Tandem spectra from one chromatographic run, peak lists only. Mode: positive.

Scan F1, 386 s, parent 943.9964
peakList = [(237.0163, 32), (317.1029, 25), (340.1624, 13), (349.1306, 28), (352.8403, 19), (391.8135, 18), (487.7804, 35), (519.9366, 12), (551.1872, 11), (563.0252, 22), (593.0058, 19), (597.6501, 18), (622.7192, 12), (664.6677, 14), (679.8477, 16), (748.8655, 15), (832.9453, 17), (836.6332, 17), (881.8300, 18), (901.1520, 13), (903.0145, 12), (943.9956, 100)]

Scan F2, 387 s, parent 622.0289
peakList = [(142.9492, 6), (158.9723, 6), (229.9498, 7), (246.9149, 8), (249.8946, 7), (268.9821, 7), (269.9315, 10), (290.0126, 7), (291.9443, 5), (310.9295, 6), (311.9467, 6), (324.9461, 6), (331.9600, 7), (349.9635, 7), (372.9611, 5), (455.9887, 7), (456.8565, 6), (477.8633, 7), (539.9984, 12), (541.9339, 6), (587.0828, 8), (622.0300, 100)]

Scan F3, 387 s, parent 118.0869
peakList = [(117.9579, 10), (118.0868, 100), (118.1175, 11)]

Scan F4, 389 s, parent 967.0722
peakList = [(187.0765, 19), (202.9368, 19), (208.0907, 11), (299.9315, 11), (318.9715, 18), (321.9535, 11), (458.2499, 15), (498.8727, 15), (566.9543, 17), (605.9702, 9), (660.9185, 12), (675.9905, 10), (677.9875, 22), (711.3220, 10), (729.8492, 10), (791.9927, 13), (874.0299, 10), (911.9124, 9), (922.0103, 100), (922.9880, 19), (923.0389, 14), (965.2853, 10)]

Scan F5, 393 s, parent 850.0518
peakList = [(184.0646, 10), (377.8492, 9), (496.0759, 13), (503.9477, 13), (506.5910, 9), (509.4605, 13), (523.4764, 14), (543.9744, 8), (552.4365, 15), (572.2773, 16), (601.5020, 11), (675.9701, 21), (680.0268, 18), (755.9319, 24), (787.9863, 7), (808.0093, 100), (808.9800, 12), (809.9901, 10), (846.7114, 11), (846.7784, 10), (847.6772, 10), (850.0433, 31)]

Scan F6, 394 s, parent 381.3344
peakList = [(139.0435, 40), (145.0428, 77), (200.8769, 100), (275.1949, 40), (336.8301, 42), (341.9136, 90), (360.2475, 61), (363.3112, 38), (379.2143, 83), (379.3228, 47)]

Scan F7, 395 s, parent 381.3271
peakList = [(94.0280, 100), (111.0408, 58), (256.8160, 66), (300.8737, 69), (348.3393, 35), (363.3143, 41), (363.3441, 42), (364.3258, 66), (365.2063, 18)]

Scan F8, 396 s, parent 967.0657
peakList = [(331.9786, 10), (383.8882, 6), (394.7500, 9), (413.9799, 13), (493.8585, 15), (508.9136, 11), (517.8030, 12), (545.0495, 9), (584.7872, 8), (593.0683, 10), (665.7329, 5), (675.9703, 9), (678.9867, 19), (717.5339, 5), (759.6548, 10), (789.9590, 15), (886.2809, 9), (912.5782, 9), (918.6412, 11), (921.9948, 100), (923.0038, 18), (965.0386, 16)]

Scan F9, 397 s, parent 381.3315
peakList = [(115.0780, 7), (175.1753, 7), (195.1204, 7), (207.1017, 9), (247.2095, 7), (249.1819, 5), (279.1140, 6), (310.9940, 5), (312.9886, 9), (335.2881, 5), (340.9869, 10), (343.2263, 9), (356.9183, 7), (359.8958, 5), (360.2491, 4), (361.2397, 5), (362.8959, 6), (363.3121, 13), (379.3683, 4), (381.3289, 100)]

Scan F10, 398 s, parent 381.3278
peakList = [(127.0293, 11), (195.1193, 7), (197.0845, 3), (198.8613, 5), (326.9046, 5), (340.8277, 5), (353.1821, 6), (361.2104, 7), (361.8737, 4), (363.3062, 6), (364.3055, 7), (365.3346, 5), (381.3239, 100)]

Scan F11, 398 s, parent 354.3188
peakList = [(99.0624, 6), (158.9652, 16), (168.0856, 21), (185.9400, 12), (223.9306, 28), (228.1190, 14), (236.8356, 19), (313.2959, 20), (314.2773, 16), (331.2923, 48), (332.2984, 22), (337.2193, 13), (352.3460, 18), (354.3195, 100)]

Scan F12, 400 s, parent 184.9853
peakList = [(85.9558, 24), (99.9671, 41), (114.9565, 20), (117.9807, 36), (119.0826, 29), (141.0541, 24), (143.9589, 100), (161.9696, 24), (163.1152, 34), (163.9638, 26), (170.9484, 29), (180.9842, 20)]

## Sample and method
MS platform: maXis
Study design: Saliva from children with severe dental caries and caries-free children was profiled by untargeted LC-MS/MS to check whether small-molecule profiles differ with oral health status. The results were compared with biosynthetic gene clusters predicted from oral metagenomes.
Run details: method: C18 reverse phase, ESI positive, maXis; run type: blank
Title: Children Saliva
